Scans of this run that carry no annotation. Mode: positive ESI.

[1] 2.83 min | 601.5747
[84.082:8]
[110.071:6]
[129.102:100]
[130.105:7]
[136.075:6]
[157.097:8]
[216.134:19]
[217.134:7]
[226.155:35]
[231.124:7]
[266.160:7]
[310.176:9]
[315.202:6]
[407.229:15]

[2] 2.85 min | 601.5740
[84.082:8]
[110.071:6]
[129.102:100]
[130.105:7]
[136.075:6]
[157.097:8]
[216.134:18]
[217.134:8]
[226.155:37]
[231.123:6]
[266.160:7]
[310.176:9]
[315.202:6]
[407.229:14]

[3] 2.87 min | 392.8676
[70.067:15]
[84.082:22]
[110.071:100]
[120.080:11]
[129.102:95]
[136.075:18]
[155.093:10]
[217.133:15]
[226.155:29]
[248.150:11]
[266.161:15]
[310.176:24]
[341.181:11]
[377.193:23]

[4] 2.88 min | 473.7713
[119.049:7]
[129.102:21]
[132.102:9]
[136.075:100]
[137.079:10]
[147.044:9]
[169.133:19]
[181.097:21]
[197.128:11]
[239.150:10]
[240.134:11]
[268.167:8]
[292.129:8]
[399.260:9]

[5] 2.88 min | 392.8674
[70.066:14]
[84.082:21]
[110.071:100]
[120.081:14]
[129.102:82]
[136.076:21]
[217.134:13]
[226.154:24]
[241.129:15]
[266.161:17]
[286.149:14]
[310.175:22]
[371.241:13]
[377.193:22]

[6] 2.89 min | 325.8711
[70.066:17]
[84.082:15]
[86.096:17]
[91.056:14]
[120.080:12]
[129.102:100]
[136.075:93]
[175.120:46]
[230.149:19]
[233.128:16]
[235.146:17]
[256.167:16]
[257.160:15]
[274.188:13]

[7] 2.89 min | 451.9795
[70.067:13]
[84.082:25]
[104.054:20]
[110.071:21]
[127.087:15]
[129.102:100]
[136.075:22]
[155.081:21]
[157.133:17]
[175.089:14]
[226.155:33]
[231.124:20]
[266.162:15]
[310.176:17]

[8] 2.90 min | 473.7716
[119.049:7]
[129.102:24]
[132.102:10]
[136.075:100]
[137.079:9]
[147.044:8]
[169.133:17]
[181.097:17]
[197.128:12]
[203.139:6]
[239.150:10]
[240.134:11]
[268.167:8]
[399.260:6]

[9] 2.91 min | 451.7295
[84.081:39]
[101.071:18]
[110.072:37]
[129.102:100]
[136.075:38]
[159.093:19]
[170.061:18]
[173.129:58]
[183.112:17]
[200.140:19]
[201.123:24]
[226.154:33]
[231.124:17]
[329.181:28]

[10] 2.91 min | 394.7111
[70.066:19]
[84.081:19]
[86.097:20]
[102.055:20]
[110.071:100]
[120.080:30]
[129.102:74]
[132.101:18]
[136.076:44]
[241.129:39]
[258.156:20]
[286.148:35]
[310.178:17]
[371.239:27]

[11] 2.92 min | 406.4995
[84.082:68]
[86.097:29]
[112.086:10]
[120.081:63]
[129.102:100]
[130.105:8]
[132.102:13]
[136.076:17]
[197.163:10]
[216.097:14]
[240.135:7]
[268.142:8]
[355.174:12]
[372.198:8]

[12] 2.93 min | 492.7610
[72.082:28]
[86.097:37]
[136.075:76]
[157.098:25]
[165.054:24]
[185.092:30]
[185.165:70]
[227.113:100]
[244.140:43]
[269.113:24]
[357.224:37]
[366.166:55]
[379.209:22]
[456.293:33]

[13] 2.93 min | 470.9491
[86.097:19]
[115.087:13]
[129.102:45]
[173.128:100]
[198.123:20]
[201.123:16]
[216.098:26]
[216.134:21]
[226.118:37]
[257.160:16]
[258.145:29]
[275.172:13]
[372.223:71]
[373.227:16]

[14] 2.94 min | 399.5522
[70.067:11]
[84.081:21]
[86.097:22]
[110.071:29]
[120.081:29]
[129.102:100]
[130.049:15]
[169.133:11]
[198.124:10]
[226.118:18]
[226.154:11]
[271.179:10]
[272.161:17]
[386.240:16]

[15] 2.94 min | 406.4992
[84.045:8]
[84.082:49]
[86.098:28]
[110.072:9]
[120.081:58]
[129.102:100]
[130.106:8]
[132.102:14]
[136.075:43]
[186.128:8]
[193.096:10]
[216.098:8]
[231.124:8]
[240.135:9]

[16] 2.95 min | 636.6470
[157.097:13]
[169.097:5]
[185.092:28]
[189.087:8]
[217.082:33]
[253.118:20]
[256.129:4]
[288.118:15]
[312.119:6]
[332.160:6]
[350.171:100]
[351.174:17]
[385.171:5]
[421.208:15]

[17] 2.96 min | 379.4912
[70.066:15]
[84.045:34]
[84.082:42]
[86.097:30]
[115.086:17]
[129.102:100]
[130.050:39]
[136.076:42]
[148.060:19]
[193.134:12]
[225.170:21]
[253.166:80]
[254.168:12]
[270.192:29]

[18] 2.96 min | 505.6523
[84.082:36]
[86.098:40]
[115.087:28]
[129.102:100]
[130.050:24]
[136.075:40]
[148.059:43]
[197.128:23]
[215.138:34]
[226.119:36]
[243.133:54]
[253.165:61]
[400.300:24]
[465.819:21]

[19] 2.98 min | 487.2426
[119.049:9]
[129.102:15]
[136.075:100]
[137.078:10]
[147.044:11]
[181.097:15]
[182.081:6]
[226.118:11]
[239.150:7]
[240.134:7]
[292.129:13]
[293.115:6]
[390.166:11]
[407.192:10]

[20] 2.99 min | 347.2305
[70.066:17]
[84.045:13]
[84.082:42]
[86.097:27]
[115.087:12]
[129.102:100]
[136.075:42]
[183.149:10]
[185.103:15]
[193.133:13]
[225.171:22]
[253.166:83]
[254.167:14]
[270.192:28]

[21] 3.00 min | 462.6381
[70.067:13]
[84.082:32]
[86.097:19]
[115.087:13]
[129.102:100]
[132.102:11]
[136.076:39]
[185.103:11]
[226.118:11]
[253.166:66]
[254.167:11]
[270.192:25]
[340.185:19]
[400.302:20]

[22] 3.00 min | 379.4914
[84.045:17]
[84.081:14]
[86.098:15]
[91.054:17]
[110.071:11]
[112.087:12]
[115.086:11]
[119.049:27]
[120.081:42]
[129.102:31]
[130.050:13]
[136.075:100]
[253.167:17]
[287.151:23]

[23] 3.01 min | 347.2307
[70.066:19]
[84.045:16]
[84.082:54]
[86.097:32]
[115.086:13]
[129.102:100]
[136.075:44]
[183.149:12]
[185.103:16]
[193.133:11]
[225.170:24]
[253.166:81]
[254.167:12]
[270.192:27]

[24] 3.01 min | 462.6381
[70.067:12]
[84.082:31]
[86.097:16]
[115.086:15]
[129.102:100]
[132.101:12]
[136.076:38]
[193.133:11]
[225.171:12]
[253.166:68]
[254.168:11]
[270.193:23]
[340.185:17]
[400.303:24]

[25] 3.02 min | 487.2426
[119.049:9]
[129.102:20]
[136.075:100]
[137.078:10]
[147.043:10]
[181.097:15]
[182.081:7]
[226.118:12]
[239.150:8]
[240.133:9]
[292.129:11]
[293.114:6]
[390.165:12]
[407.192:11]

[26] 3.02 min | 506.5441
[70.066:33]
[84.081:29]
[115.087:31]
[129.102:100]
[169.132:29]
[175.118:25]
[198.123:40]
[216.098:48]
[216.134:65]
[226.118:78]
[383.204:43]
[397.221:29]
[400.230:59]
[414.244:46]

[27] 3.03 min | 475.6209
[86.097:26]
[129.103:58]
[144.100:19]
[173.128:100]
[198.123:23]
[201.124:16]
[216.098:29]
[216.133:20]
[226.118:42]
[271.175:23]
[272.160:35]
[351.201:16]
[386.240:51]
[387.244:18]

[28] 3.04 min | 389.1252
[84.045:63]
[129.066:15]
[130.050:100]
[177.033:17]
[196.055:12]
[199.071:15]
[213.999:42]
[222.070:24]
[224.073:12]
[238.089:32]
[241.035:71]
[253.035:54]
[270.061:34]
[355.078:44]

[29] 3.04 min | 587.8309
[86.097:51]
[102.055:47]
[110.071:47]
[226.118:81]
[231.124:65]
[244.092:44]
[355.161:98]
[422.263:44]
[431.930:49]
[506.967:43]
[519.315:98]
[549.647:98]
[549.980:100]
[550.314:57]

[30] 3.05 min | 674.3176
[183.149:73]
[200.103:48]
[201.087:49]
[211.144:45]
[218.114:67]
[219.080:41]
[228.170:18]
[247.074:38]
[339.203:56]
[344.127:51]
[411.222:15]
[428.250:100]
[429.254:22]
[646.888:16]

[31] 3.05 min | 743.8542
[86.097:30]
[143.118:29]
[184.108:31]
[203.066:24]
[212.102:100]
[215.139:42]
[243.136:23]
[285.155:52]
[448.216:25]
[549.650:25]
[586.283:91]
[586.780:65]
[587.283:22]
[646.888:27]

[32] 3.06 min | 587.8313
[86.097:68]
[102.055:45]
[110.072:57]
[226.118:92]
[231.124:76]
[355.162:97]
[422.263:49]
[431.929:44]
[491.320:43]
[506.965:43]
[519.314:100]
[549.646:92]
[549.980:94]
[550.315:51]

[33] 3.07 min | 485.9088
[84.045:13]
[84.081:18]
[86.097:21]
[129.102:100]
[130.050:46]
[136.076:38]
[141.102:11]
[147.076:45]
[165.054:13]
[169.097:15]
[182.081:16]
[240.133:15]
[384.230:9]
[439.747:16]

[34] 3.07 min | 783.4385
[226.118:28]
[244.093:36]
[246.144:31]
[355.161:44]
[519.315:37]
[549.646:51]
[549.981:39]
[582.670:29]
[583.004:31]
[646.889:72]
[647.388:50]
[740.073:27]
[777.763:28]
[783.438:100]

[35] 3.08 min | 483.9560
[84.045:11]
[84.082:15]
[86.097:16]
[129.102:100]
[130.050:45]
[130.105:9]
[136.076:19]
[141.102:13]
[147.076:42]
[169.097:14]
[215.139:11]
[240.134:15]
[260.160:10]
[439.746:15]

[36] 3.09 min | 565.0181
[70.066:8]
[86.097:15]
[102.055:9]
[110.072:53]
[129.102:14]
[156.077:100]
[157.079:8]
[167.082:8]
[197.128:22]
[212.104:9]
[215.139:80]
[216.141:11]
[243.134:19]
[326.182:8]

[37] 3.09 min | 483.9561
[84.045:9]
[84.081:21]
[86.097:21]
[129.102:100]
[130.050:39]
[136.075:13]
[147.076:39]
[155.082:9]
[169.097:10]
[215.139:17]
[240.134:15]
[272.159:10]
[384.230:9]
[439.746:12]

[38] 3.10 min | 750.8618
[86.097:19]
[167.082:17]
[183.149:14]
[184.108:28]
[203.066:20]
[212.103:97]
[213.105:12]
[316.150:15]
[487.743:35]
[488.244:17]
[593.290:100]
[593.791:66]
[594.293:22]
[750.863:11]

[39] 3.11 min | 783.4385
[226.118:40]
[244.094:49]
[246.146:44]
[355.161:49]
[519.316:44]
[549.646:42]
[549.979:58]
[583.004:33]
[646.890:85]
[647.391:56]
[739.736:32]
[740.074:38]
[777.764:38]
[783.438:100]

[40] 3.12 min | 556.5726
[86.097:18]
[129.102:41]
[169.134:21]
[173.128:100]
[175.118:19]
[198.123:25]
[201.123:22]
[216.097:20]
[216.134:18]
[226.118:49]
[354.214:17]
[383.204:38]
[400.230:46]
[425.250:20]

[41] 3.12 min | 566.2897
[86.097:56]
[129.102:94]
[131.117:30]
[136.075:100]
[156.077:33]
[165.054:46]
[182.081:74]
[239.103:35]
[239.150:30]
[240.134:57]
[242.149:34]
[356.157:33]
[373.175:45]
[492.742:40]

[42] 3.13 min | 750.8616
[86.097:30]
[129.104:17]
[167.080:20]
[184.107:29]
[203.066:25]
[212.103:100]
[213.106:19]
[316.150:15]
[377.203:14]
[487.745:34]
[488.244:16]
[593.292:84]
[593.786:62]
[594.290:41]

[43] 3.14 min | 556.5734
[86.098:18]
[115.087:17]
[129.102:46]
[169.134:21]
[173.128:100]
[198.124:24]
[201.123:22]
[216.098:20]
[216.135:22]
[226.119:48]
[354.213:16]
[383.204:33]
[400.231:34]
[425.252:18]

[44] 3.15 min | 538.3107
[84.045:10]
[84.082:9]
[86.097:20]
[101.071:8]
[129.102:100]
[130.050:51]
[136.075:36]
[147.076:55]
[169.133:10]
[200.140:21]
[207.113:14]
[226.119:8]
[240.134:14]
[260.161:14]

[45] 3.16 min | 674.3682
[129.102:100]
[183.149:56]
[200.103:97]
[201.087:86]
[216.098:70]
[216.134:72]
[218.113:50]
[226.118:96]
[354.213:76]
[370.720:72]
[425.252:55]
[524.319:53]
[530.293:66]
[643.378:97]

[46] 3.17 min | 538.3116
[84.046:10]
[84.082:11]
[86.097:19]
[129.102:100]
[130.050:43]
[136.075:36]
[147.077:48]
[169.134:12]
[200.139:18]
[207.113:10]
[226.118:11]
[240.135:15]
[260.160:11]
[397.220:10]

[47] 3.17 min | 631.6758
[70.067:11]
[129.102:50]
[136.076:56]
[183.149:21]
[200.140:12]
[211.144:22]
[233.129:100]
[234.132:18]
[240.135:12]
[261.123:77]
[262.127:12]
[424.187:37]
[448.750:17]
[495.225:15]

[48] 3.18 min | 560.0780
[104.053:9]
[129.102:27]
[173.129:33]
[175.110:9]
[185.092:18]
[201.122:9]
[203.103:12]
[216.134:8]
[217.083:8]
[226.119:17]
[229.154:100]
[360.196:11]
[397.220:13]
[414.245:12]

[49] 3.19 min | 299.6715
[86.098:16]
[91.055:24]
[112.086:20]
[115.088:14]
[119.048:18]
[120.081:56]
[123.044:9]
[129.102:12]
[136.075:100]
[137.079:14]
[175.122:12]
[185.102:13]
[253.165:41]
[288.203:19]

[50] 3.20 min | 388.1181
[84.045:73]
[130.050:100]
[145.060:16]
[153.064:18]
[181.060:18]
[211.072:17]
[222.058:28]
[236.074:47]
[237.079:29]
[238.088:54]
[241.035:39]
[252.050:23]
[268.045:29]
[294.061:34]

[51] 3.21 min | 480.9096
[84.045:28]
[84.081:19]
[86.097:23]
[110.071:50]
[120.081:21]
[129.102:100]
[130.050:38]
[136.076:76]
[147.075:18]
[181.060:19]
[217.081:58]
[217.133:38]
[245.077:34]
[245.127:19]

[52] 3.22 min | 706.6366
[70.066:17]
[86.097:17]
[129.102:38]
[130.050:54]
[147.076:54]
[173.128:100]
[183.149:26]
[201.124:39]
[216.098:17]
[226.119:48]
[233.128:17]
[354.213:34]
[425.251:34]
[524.319:26]

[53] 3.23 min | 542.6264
[70.067:28]
[84.045:35]
[84.081:35]
[86.098:45]
[110.072:36]
[129.102:100]
[131.118:30]
[132.102:57]
[136.076:72]
[173.129:31]
[217.133:29]
[219.133:48]
[245.128:25]
[316.166:26]

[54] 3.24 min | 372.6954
[70.066:10]
[84.081:8]
[103.054:6]
[115.086:8]
[120.081:100]
[121.085:11]
[129.103:28]
[136.075:22]
[226.117:6]
[241.132:12]
[258.154:7]
[276.133:8]
[304.175:6]
[340.189:6]

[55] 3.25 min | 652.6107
[129.102:41]
[130.050:91]
[147.076:100]
[169.134:30]
[197.128:19]
[216.098:34]
[216.135:30]
[226.119:47]
[354.214:31]
[370.719:21]
[425.252:24]
[530.294:36]
[632.376:20]
[643.378:39]

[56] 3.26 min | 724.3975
[129.102:33]
[173.129:100]
[183.149:24]
[198.124:17]
[200.103:62]
[201.088:56]
[201.123:39]
[218.114:36]
[226.119:56]
[354.215:48]
[413.716:19]
[425.251:37]
[470.778:24]
[524.321:31]

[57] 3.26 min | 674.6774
[86.097:43]
[110.072:52]
[129.102:63]
[132.102:54]
[197.128:41]
[201.106:59]
[229.101:65]
[243.134:100]
[419.204:31]
[437.217:57]
[508.255:41]
[511.258:33]
[559.786:34]
[636.310:34]

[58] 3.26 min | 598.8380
[70.067:20]
[129.102:100]
[130.050:85]
[147.077:69]
[183.149:22]
[198.123:24]
[216.134:50]
[226.119:47]
[297.193:19]
[315.203:35]
[354.214:29]
[425.252:21]
[428.289:25]
[497.246:18]

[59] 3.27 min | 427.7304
[84.045:16]
[86.099:18]
[119.049:13]
[120.082:43]
[129.101:20]
[132.103:16]
[136.076:100]
[157.108:37]
[240.147:18]
[257.172:26]
[268.142:25]
[285.166:48]
[404.242:48]
[405.244:24]

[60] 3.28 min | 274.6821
[70.067:28]
[86.097:100]
[112.087:35]
[115.088:22]
[116.071:18]
[120.081:39]
[158.093:25]
[175.119:89]
[185.104:26]
[194.119:18]
[253.167:62]
[262.156:17]
[263.140:21]
[271.177:19]

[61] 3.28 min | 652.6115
[129.102:63]
[130.050:100]
[147.077:98]
[169.134:22]
[183.149:24]
[198.125:29]
[216.098:43]
[216.135:31]
[226.119:71]
[354.214:41]
[425.254:25]
[448.680:27]
[530.293:43]
[643.378:43]

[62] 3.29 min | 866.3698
[136.076:18]
[185.092:6]
[205.098:8]
[242.114:12]
[285.157:10]
[313.151:34]
[350.136:8]
[499.226:6]
[517.242:100]
[518.245:29]
[662.280:17]
[663.283:7]
[680.305:10]
[866.370:13]

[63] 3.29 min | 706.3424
[70.067:6]
[136.076:25]
[183.148:9]
[203.103:100]
[204.107:11]
[211.145:6]
[235.144:22]
[263.140:8]
[268.166:6]
[274.141:6]
[351.203:6]
[369.216:7]
[497.272:10]
[660.336:6]

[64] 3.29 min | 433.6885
[129.103:10]
[130.066:11]
[136.075:100]
[146.060:41]
[157.096:14]
[159.090:41]
[167.083:13]
[169.096:15]
[185.092:11]
[188.071:97]
[189.074:14]
[205.098:14]
[224.103:18]
[242.114:23]

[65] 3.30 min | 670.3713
[129.102:76]
[200.104:90]
[201.088:100]
[216.098:69]
[216.135:59]
[218.114:45]
[226.119:83]
[354.215:62]
[370.720:39]
[425.254:47]
[524.320:37]
[530.294:71]
[632.376:40]
[643.379:77]

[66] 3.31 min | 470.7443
[136.076:100]
[137.079:9]
[165.055:13]
[182.082:16]
[183.150:33]
[211.145:15]
[227.103:5]
[235.145:24]
[247.109:10]
[268.166:16]
[292.130:6]
[293.114:8]
[351.204:9]
[369.215:6]

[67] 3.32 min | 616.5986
[129.103:100]
[136.076:30]
[169.134:24]
[183.151:32]
[200.103:31]
[201.087:39]
[216.135:52]
[226.120:50]
[315.204:39]
[354.215:25]
[428.290:32]
[477.990:30]
[540.008:78]
[558.018:36]

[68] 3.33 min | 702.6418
[129.103:25]
[130.050:85]
[147.077:100]
[173.129:74]
[183.150:15]
[198.125:14]
[201.124:30]
[216.099:15]
[226.120:43]
[354.216:34]
[357.214:12]
[425.254:28]
[470.780:13]
[524.321:21]

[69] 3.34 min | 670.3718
[129.103:100]
[200.104:66]
[201.087:65]
[212.103:50]
[216.099:68]
[216.135:57]
[218.115:44]
[226.120:73]
[229.155:91]
[354.216:48]
[440.255:37]
[530.297:60]
[632.377:35]
[643.381:62]

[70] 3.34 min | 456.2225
[84.082:12]
[104.054:10]
[120.081:13]
[129.103:100]
[136.076:18]
[140.072:10]
[167.082:67]
[185.093:57]
[217.135:31]
[226.156:56]
[233.096:34]
[245.129:13]
[310.177:36]
[407.231:38]

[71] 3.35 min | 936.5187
[173.129:16]
[201.124:11]
[226.119:15]
[354.216:22]
[425.254:11]
[515.285:17]
[524.322:13]
[732.437:20]
[732.938:16]
[781.970:27]
[782.471:24]
[782.973:12]
[843.498:13]
[936.519:100]

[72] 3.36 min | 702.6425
[70.067:15]
[129.103:35]
[130.050:92]
[147.077:100]
[173.129:76]
[183.150:15]
[198.125:16]
[201.124:34]
[216.099:19]
[216.136:16]
[226.120:48]
[354.215:38]
[425.254:31]
[524.322:22]

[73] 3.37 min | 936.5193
[173.129:27]
[201.124:20]
[226.120:26]
[354.216:30]
[515.286:24]
[524.322:20]
[730.413:16]
[732.436:30]
[732.936:27]
[781.969:33]
[782.471:32]
[782.971:16]
[843.497:16]
[936.518:100]

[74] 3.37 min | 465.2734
[86.098:7]
[119.050:3]
[120.082:3]
[129.103:5]
[132.103:2]
[136.076:100]
[137.079:10]
[143.119:3]
[171.113:4]
[193.098:22]
[194.101:2]
[221.094:5]
[295.166:9]

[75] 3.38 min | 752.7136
[86.098:70]
[129.103:72]
[136.076:51]
[165.056:28]
[173.130:41]
[182.081:100]
[197.130:27]
[200.104:30]
[201.123:35]
[226.119:38]
[243.111:37]
[253.121:55]
[354.217:27]
[710.364:27]

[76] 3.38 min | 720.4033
[84.046:23]
[101.072:27]
[129.103:35]
[173.130:100]
[198.125:20]
[200.104:74]
[201.089:74]
[201.124:38]
[216.099:20]
[218.115:43]
[226.120:57]
[354.216:51]
[425.255:40]
[524.323:33]

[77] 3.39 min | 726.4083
[130.051:40]
[147.077:66]
[169.135:100]
[185.166:100]
[197.130:51]
[198.126:24]
[213.161:47]
[226.120:66]
[354.216:50]
[356.196:23]
[425.255:54]
[524.323:57]
[621.377:27]
[720.444:23]

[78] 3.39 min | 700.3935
[86.098:35]
[129.103:100]
[130.050:50]
[147.078:58]
[173.130:49]
[197.130:25]
[226.120:30]
[229.096:30]
[257.126:30]
[268.168:43]
[276.136:33]
[277.121:35]
[354.216:29]
[381.251:32]

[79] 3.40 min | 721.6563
[84.046:23]
[101.072:28]
[129.103:40]
[169.135:28]
[173.130:100]
[200.104:78]
[201.088:79]
[201.124:44]
[218.115:41]
[226.120:69]
[354.216:60]
[425.255:47]
[524.324:40]
[706.366:24]

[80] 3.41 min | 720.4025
[70.067:23]
[84.046:23]
[101.072:28]
[129.103:42]
[173.130:100]
[198.125:24]
[200.104:69]
[201.089:75]
[201.124:42]
[218.115:39]
[226.120:63]
[354.216:49]
[425.254:40]
[524.322:30]

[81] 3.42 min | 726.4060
[86.098:32]
[129.103:44]
[130.050:45]
[147.078:68]
[169.134:92]
[185.166:83]
[197.130:51]
[198.127:35]
[213.161:43]
[226.120:100]
[354.216:43]
[425.253:64]
[515.355:33]
[524.322:46]

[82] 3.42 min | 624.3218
[217.083:2]
[219.135:2]
[245.078:3]
[393.974:2]
[455.990:2]
[475.996:2]
[477.992:4]
[540.009:11]
[558.020:4]
[622.033:100]

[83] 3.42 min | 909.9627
[200.104:38]
[243.111:28]
[253.121:25]
[328.164:30]
[372.154:39]
[585.304:80]
[662.841:23]
[727.364:48]
[727.866:34]
[783.907:26]
[784.407:24]
[819.424:28]
[819.925:24]
[909.961:100]

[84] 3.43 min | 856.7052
[86.098:46]
[171.114:43]
[181.098:41]
[199.108:69]
[203.086:73]
[261.146:42]
[369.179:36]
[447.212:58]
[459.248:100]
[702.053:34]
[707.722:38]
[708.057:40]
[797.940:30]
[798.440:31]

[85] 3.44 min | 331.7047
[86.098:52]
[110.024:23]
[112.088:29]
[113.108:35]
[120.081:44]
[141.103:66]
[155.118:35]
[166.087:32]
[175.119:62]
[200.140:19]
[253.167:59]
[288.205:100]
[305.162:66]
[322.189:86]

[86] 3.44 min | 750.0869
[169.134:90]
[185.166:100]
[197.129:55]
[200.104:55]
[201.088:49]
[213.161:50]
[218.114:41]
[226.119:55]
[310.215:25]
[354.216:48]
[425.253:48]
[524.322:59]
[621.374:25]
[720.444:23]

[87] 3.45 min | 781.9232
[136.076:97]
[181.098:50]
[229.094:36]
[240.135:37]
[243.110:37]
[257.162:40]
[268.167:43]
[276.135:47]
[277.120:47]
[292.131:100]
[294.146:42]
[381.252:45]
[420.190:49]
[781.924:60]

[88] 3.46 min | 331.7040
[86.097:70]
[110.024:28]
[112.087:32]
[113.108:42]
[120.081:53]
[141.103:68]
[155.118:35]
[166.086:34]
[175.119:73]
[253.166:66]
[263.140:20]
[288.203:100]
[305.161:68]
[322.188:83]

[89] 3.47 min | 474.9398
[70.067:7]
[84.046:9]
[84.082:8]
[86.098:10]
[120.081:100]
[121.084:9]
[129.103:38]
[130.050:40]
[136.076:25]
[147.077:30]
[183.150:11]
[226.119:9]
[244.130:13]
[444.248:8]

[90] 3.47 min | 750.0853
[70.067:21]
[86.098:29]
[169.134:96]
[185.165:100]
[197.129:43]
[198.125:21]
[200.103:42]
[201.088:51]
[213.160:44]
[218.114:32]
[226.119:67]
[354.215:49]
[425.251:52]
[524.320:49]

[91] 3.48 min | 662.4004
[120.081:25]
[136.075:16]
[159.092:15]
[169.097:15]
[200.141:19]
[207.114:21]
[227.102:17]
[228.135:16]
[235.109:30]
[344.183:38]
[382.178:12]
[515.333:24]
[659.344:14]
[662.401:100]

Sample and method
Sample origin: Mus musculus
Mass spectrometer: impact
Method: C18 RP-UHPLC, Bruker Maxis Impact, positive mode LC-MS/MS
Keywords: GNPS, Metabolomics, mus musculus
